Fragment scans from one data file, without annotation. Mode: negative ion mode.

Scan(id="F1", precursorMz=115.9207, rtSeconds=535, ions=[
    (115.9208,100),
    (99.9257,3)
])

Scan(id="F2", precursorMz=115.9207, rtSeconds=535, ions=[
    (115.9208,100),
    (99.9259,4)
])

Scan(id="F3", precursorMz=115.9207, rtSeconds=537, ions=[
    (115.9208,100),
    (113.9263,5)
])

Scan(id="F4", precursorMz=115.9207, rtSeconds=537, ions=[
    (115.9209,100),
    (99.9260,4)
])

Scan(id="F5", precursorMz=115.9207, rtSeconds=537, ions=[
    (115.9208,100),
    (99.9258,4)
])

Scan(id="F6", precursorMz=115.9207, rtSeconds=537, ions=[
    (115.9207,100),
    (99.9256,3)
])

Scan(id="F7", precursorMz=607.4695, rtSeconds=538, ions=[
    (607.4695,100)
])

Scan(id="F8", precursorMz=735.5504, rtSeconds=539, ions=[
    (733.5377,100),
    (735.5480,19)
])

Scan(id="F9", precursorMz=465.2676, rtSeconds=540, ions=[
    (465.2677,100),
    (116.9286,16),
    (99.9258,10),
    (115.9207,5),
    (202.0788,4)
])

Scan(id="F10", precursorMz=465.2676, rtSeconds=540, ions=[
    (465.2679,100),
    (116.9286,16)
])

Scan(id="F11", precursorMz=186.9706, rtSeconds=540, ions=[
    (186.9707,100),
    (95.0139,58)
])

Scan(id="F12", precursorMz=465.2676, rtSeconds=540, ions=[
    (465.2680,100),
    (116.9287,17),
    (99.9259,12)
])

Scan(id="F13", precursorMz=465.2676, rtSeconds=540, ions=[
    (465.2674,100),
    (116.9286,98),
    (99.9258,65),
    (115.9207,31),
    (100.9335,10),
    (202.0788,8)
])

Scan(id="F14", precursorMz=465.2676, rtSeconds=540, ions=[
    (465.2677,100),
    (116.9286,69),
    (99.9258,46),
    (115.9208,25)
])

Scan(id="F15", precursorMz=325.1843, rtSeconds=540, ions=[
    (325.1843,100),
    (183.0121,48)
])

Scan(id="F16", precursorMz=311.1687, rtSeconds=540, ions=[
    (311.1689,100),
    (183.0122,49)
])

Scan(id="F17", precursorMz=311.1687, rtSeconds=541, ions=[
    (311.1687,100)
])

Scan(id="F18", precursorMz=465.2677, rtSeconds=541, ions=[
    (465.2677,100),
    (311.1687,34),
    (325.1844,26),
    (312.1721,8),
    (463.2732,5)
])

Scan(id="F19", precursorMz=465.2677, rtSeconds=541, ions=[
    (465.2677,100),
    (116.9286,17),
    (99.9258,11),
    (115.9208,5),
    (202.0788,3),
    (100.9336,2)
])

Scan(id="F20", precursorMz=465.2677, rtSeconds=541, ions=[
    (465.2679,100),
    (116.9286,17),
    (99.9258,12)
])

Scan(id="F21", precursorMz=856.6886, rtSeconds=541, ions=[
    (856.6885,100)
])

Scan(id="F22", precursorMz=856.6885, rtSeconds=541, ions=[
    (810.6830,100)
])

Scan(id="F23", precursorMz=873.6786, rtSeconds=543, ions=[
    (873.6788,100),
    (202.0788,8),
    (97.0768,5)
])

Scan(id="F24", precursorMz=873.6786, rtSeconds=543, ions=[
    (873.6791,100)
])

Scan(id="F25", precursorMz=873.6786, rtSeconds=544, ions=[
    (873.6785,100),
    (202.0788,8)
])

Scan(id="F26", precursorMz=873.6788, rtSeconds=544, ions=[
    (873.6785,100),
    (202.0788,8),
    (97.0768,5)
])

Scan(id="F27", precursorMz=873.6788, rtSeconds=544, ions=[
    (873.6785,100)
])

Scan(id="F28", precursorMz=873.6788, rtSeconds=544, ions=[
    (873.6793,100)
])

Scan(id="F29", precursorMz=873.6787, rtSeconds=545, ions=[
    (873.6788,100)
])

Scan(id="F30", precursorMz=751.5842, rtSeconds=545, ions=[
    (202.0788,100),
    (145.9630,49),
    (115.9208,18),
    (203.0821,18),
    (126.9647,15),
    (679.5269,13),
    (144.9235,11),
    (100.9336,10),
    (120.0316,8),
    (619.4693,6),
    (680.5300,6),
    (146.9659,5),
    (80.0016,5),
    (633.4849,5),
    (465.2675,4),
    (112.9993,4)
])

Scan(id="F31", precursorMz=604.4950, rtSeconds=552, ions=[
    (604.4950,100)
])

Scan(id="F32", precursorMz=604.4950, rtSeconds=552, ions=[
    (558.4898,100),
    (604.4953,38)
])

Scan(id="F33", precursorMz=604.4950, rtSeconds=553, ions=[
    (558.4894,100),
    (604.4950,39)
])

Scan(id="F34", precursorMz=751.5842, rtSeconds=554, ions=[
    (202.0788,100),
    (621.4850,43),
    (604.4950,23),
    (145.9630,19),
    (203.0821,17),
    (622.4883,17),
    (751.5844,15),
    (115.9207,13),
    (605.4982,10),
    (144.9235,9),
    (100.9336,8),
    (734.5947,7),
    (120.0316,6),
    (643.5057,6),
    (126.9646,5),
    (146.9659,4),
    (80.0016,4)
])

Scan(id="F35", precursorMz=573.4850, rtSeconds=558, ions=[
    (61.9884,100)
])

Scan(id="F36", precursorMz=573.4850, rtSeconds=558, ions=[
    (61.9885,100)
])

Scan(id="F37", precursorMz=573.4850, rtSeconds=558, ions=[
    (61.9884,100)
])

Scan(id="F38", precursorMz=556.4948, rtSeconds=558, ions=[
    (510.4896,100)
])

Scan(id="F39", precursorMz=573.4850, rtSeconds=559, ions=[
    (61.9884,100)
])

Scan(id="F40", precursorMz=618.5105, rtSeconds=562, ions=[
    (572.5051,100),
    (618.5112,38)
])

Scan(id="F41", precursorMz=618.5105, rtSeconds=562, ions=[
    (572.5046,100),
    (618.5104,48)
])

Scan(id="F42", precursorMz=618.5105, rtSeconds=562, ions=[
    (572.5049,100),
    (618.5106,36)
])

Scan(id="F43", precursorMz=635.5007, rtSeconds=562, ions=[
    (202.0788,100),
    (203.0820,18)
])

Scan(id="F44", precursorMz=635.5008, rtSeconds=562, ions=[
    (202.0788,100),
    (635.5003,27),
    (203.0822,18)
])

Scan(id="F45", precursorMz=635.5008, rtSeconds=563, ions=[
    (202.0788,100),
    (635.5024,24)
])

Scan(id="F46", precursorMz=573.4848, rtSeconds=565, ions=[
    (573.4849,100)
])

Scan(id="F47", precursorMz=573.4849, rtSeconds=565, ions=[
    (61.9884,100)
])

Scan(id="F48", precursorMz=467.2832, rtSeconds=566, ions=[
    (467.2836,100),
    (116.9286,16),
    (99.9258,10),
    (51.9210,5),
    (115.9208,5)
])

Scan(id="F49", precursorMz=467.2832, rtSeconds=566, ions=[
    (467.2833,100),
    (116.9286,16),
    (99.9258,10)
])

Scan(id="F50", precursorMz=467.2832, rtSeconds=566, ions=[
    (467.2834,100),
    (116.9286,77),
    (99.9258,48),
    (115.9208,30),
    (202.0788,9)
])

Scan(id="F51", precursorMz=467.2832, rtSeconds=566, ions=[
    (467.2831,100),
    (116.9286,70),
    (99.9258,45),
    (115.9207,26)
])

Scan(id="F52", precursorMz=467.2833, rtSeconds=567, ions=[
    (467.2836,100),
    (116.9286,15),
    (99.9258,10),
    (51.9209,5),
    (115.9208,4)
])

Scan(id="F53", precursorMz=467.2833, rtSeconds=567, ions=[
    (467.2837,100),
    (116.9286,15),
    (99.9259,10)
])

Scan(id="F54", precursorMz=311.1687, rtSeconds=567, ions=[
    (311.1687,100)
])

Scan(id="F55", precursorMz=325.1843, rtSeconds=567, ions=[
    (325.1844,100),
    (183.0121,54)
])

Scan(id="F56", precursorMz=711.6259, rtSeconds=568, ions=[
    (202.0788,100),
    (711.6272,88)
])

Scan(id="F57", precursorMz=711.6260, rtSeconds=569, ions=[
    (711.6261,100)
])

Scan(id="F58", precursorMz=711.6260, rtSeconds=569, ions=[
    (202.0788,100),
    (711.6278,78)
])

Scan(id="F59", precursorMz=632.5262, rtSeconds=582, ions=[
    (586.5203,100),
    (632.5247,49)
])

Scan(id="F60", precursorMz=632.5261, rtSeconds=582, ions=[
    (586.5201,100)
])

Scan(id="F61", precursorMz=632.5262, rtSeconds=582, ions=[
    (586.5204,100),
    (632.5250,50)
])

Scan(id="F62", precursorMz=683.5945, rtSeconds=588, ions=[
    (202.0788,100),
    (683.5943,81)
])

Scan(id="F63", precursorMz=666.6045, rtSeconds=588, ions=[
    (620.5990,100),
    (666.6042,69)
])

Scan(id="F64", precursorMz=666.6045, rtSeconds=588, ions=[
    (620.5983,100),
    (666.6046,73)
])

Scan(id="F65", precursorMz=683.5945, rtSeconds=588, ions=[
    (683.5946,100),
    (666.6046,87),
    (667.6078,42),
    (668.6112,10)
])

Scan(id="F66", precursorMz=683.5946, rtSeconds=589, ions=[
    (202.0788,100),
    (683.5931,82)
])

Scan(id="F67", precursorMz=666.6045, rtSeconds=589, ions=[
    (620.5984,100),
    (666.6032,69)
])

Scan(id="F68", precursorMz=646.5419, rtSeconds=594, ions=[
    (600.5364,100),
    (646.5419,46)
])

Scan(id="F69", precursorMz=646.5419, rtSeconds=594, ions=[
    (600.5363,100),
    (646.5353,47)
])

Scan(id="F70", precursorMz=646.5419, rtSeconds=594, ions=[
    (600.5362,100)
])

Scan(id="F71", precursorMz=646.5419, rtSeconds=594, ions=[
    (600.5363,100),
    (646.5418,41)
])

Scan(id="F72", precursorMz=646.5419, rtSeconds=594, ions=[
    (600.5365,100),
    (646.5415,39)
])

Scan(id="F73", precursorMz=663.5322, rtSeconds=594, ions=[
    (199.1705,100),
    (200.1739,53)
])

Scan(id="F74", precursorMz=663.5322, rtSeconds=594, ions=[
    (199.1704,100),
    (202.0788,91)
])
